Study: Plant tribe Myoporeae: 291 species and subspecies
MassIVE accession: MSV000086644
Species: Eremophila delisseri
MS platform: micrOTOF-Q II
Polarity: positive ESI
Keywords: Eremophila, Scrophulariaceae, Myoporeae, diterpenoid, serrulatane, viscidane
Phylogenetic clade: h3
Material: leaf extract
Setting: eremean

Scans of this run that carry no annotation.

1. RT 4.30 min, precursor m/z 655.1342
No.        mz         intensity
1          85.0273    7
2          145.0449   12
3          317.0653   49
4          318.0845   14
5          493.0952   100
6          494.0977   23
7          494.2819   4
8          495.1135   4

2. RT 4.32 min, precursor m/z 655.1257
No.        mz         intensity
1          85.0290    8
2          127.0380   5
3          317.0643   90
4          318.0721   18
5          489.7164   4
6          493.0979   100
7          494.0926   24
8          495.1071   7
9          616.4573   5

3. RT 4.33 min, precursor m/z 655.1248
No.        mz         intensity
1          85.0282    10
2          97.0421    3
3          127.0400   4
4          145.0552   9
5          317.0653   69
6          318.0669   14
7          493.0940   100
8          494.0984   33
9          494.1710   8
10         495.0936   4

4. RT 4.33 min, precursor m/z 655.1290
No.        mz         intensity
1          85.0282    8
2          127.0361   3
3          145.0555   5
4          191.0735   4
5          317.0653   74
6          318.0685   13
7          318.1129   7
8          318.1742   3
9          474.5097   4
10         493.0971   100
11         494.1093   18
12         495.0911   6

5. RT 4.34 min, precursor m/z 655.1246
No.        mz         intensity
1          85.0284    10
2          145.0504   8
3          317.0672   85
4          318.0692   17
5          493.0977   100
6          493.3335   4
7          494.0979   32
8          495.1095   7

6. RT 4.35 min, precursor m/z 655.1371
No.        mz         intensity
1          85.0288    10
2          91.0485    3
3          145.0497   4
4          317.0644   72
5          318.0702   15
6          318.1236   5
7          493.0948   100
8          493.3021   6
9          494.1020   17
10         495.1122   6

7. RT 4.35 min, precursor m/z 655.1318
No.        mz         intensity
1          85.0333    7
2          97.0250    5
3          145.0467   7
4          243.9402   4
5          317.0675   100
6          318.0699   9
7          493.0981   93
8          493.2737   5
9          494.0982   18
10         495.1024   8
11         496.1766   4

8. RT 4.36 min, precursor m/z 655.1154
No.        mz         intensity
1          85.0283    10
2          127.0415   7
3          145.0491   6
4          317.0667   82
5          317.1663   7
6          318.0647   16
7          493.0970   100
8          494.0915   36
9          495.1393   11

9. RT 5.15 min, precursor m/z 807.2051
No.        mz         intensity
1          81.0732    19
2          121.0998   7
3          127.0472   9
4          149.0976   74
5          150.0984   6
6          167.1071   50
7          293.1548   13
8          303.0558   8
9          304.0460   9
10         311.1476   41
11         312.1523   6
12         329.1658   44
13         330.1583   16
14         479.0785   100
15         480.0776   20
16         480.1623   7
17         481.0901   7
18         789.1689   13
19         789.2374   19
20         789.4764   5

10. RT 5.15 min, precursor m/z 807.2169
No.        mz         intensity
1          81.0737    6
2          121.1008   12
3          149.0954   80
4          150.0982   8
5          167.1061   65
6          237.0716   7
7          293.1349   25
8          303.0405   17
9          303.0950   6
10         311.1477   57
11         312.1523   10
12         329.1551   45
13         330.1620   9
14         479.0827   100
15         480.0908   25
16         530.1810   6
17         577.2446   6
18         613.1741   6
19         726.7452   5
20         789.2118   14
21         790.2117   13
22         791.2440   5

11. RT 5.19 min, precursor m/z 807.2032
No.        mz         intensity
1          81.0677    13
2          120.0517   6
3          121.1232   6
4          127.0331   5
5          145.0469   6
6          149.0966   46
7          167.1068   52
8          168.1089   10
9          293.1298   9
10         302.0619   5
11         303.0568   15
12         311.1495   28
13         312.1413   5
14         313.1537   6
15         329.1655   38
16         479.0781   100
17         480.0808   34
18         480.1839   6
19         596.6732   6
20         789.2213   14
21         790.2170   9

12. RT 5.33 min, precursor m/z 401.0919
No.        mz         intensity
1          69.0318    22
2          71.0495    6
3          73.0435    8
4          81.0327    24
5          85.0277    60
6          87.0070    15
7          91.0402    7
8          97.0265    32
9          99.0436    19
10         105.0168   24
11         109.0277   13
12         121.0295   100
13         122.0300   11
14         127.0383   61
15         128.0419   9
16         129.0194   7
17         145.0484   44
18         146.0572   5
19         147.0233   6
20         147.0577   6
21         153.0564   62
22         159.0282   28
23         231.0555   8
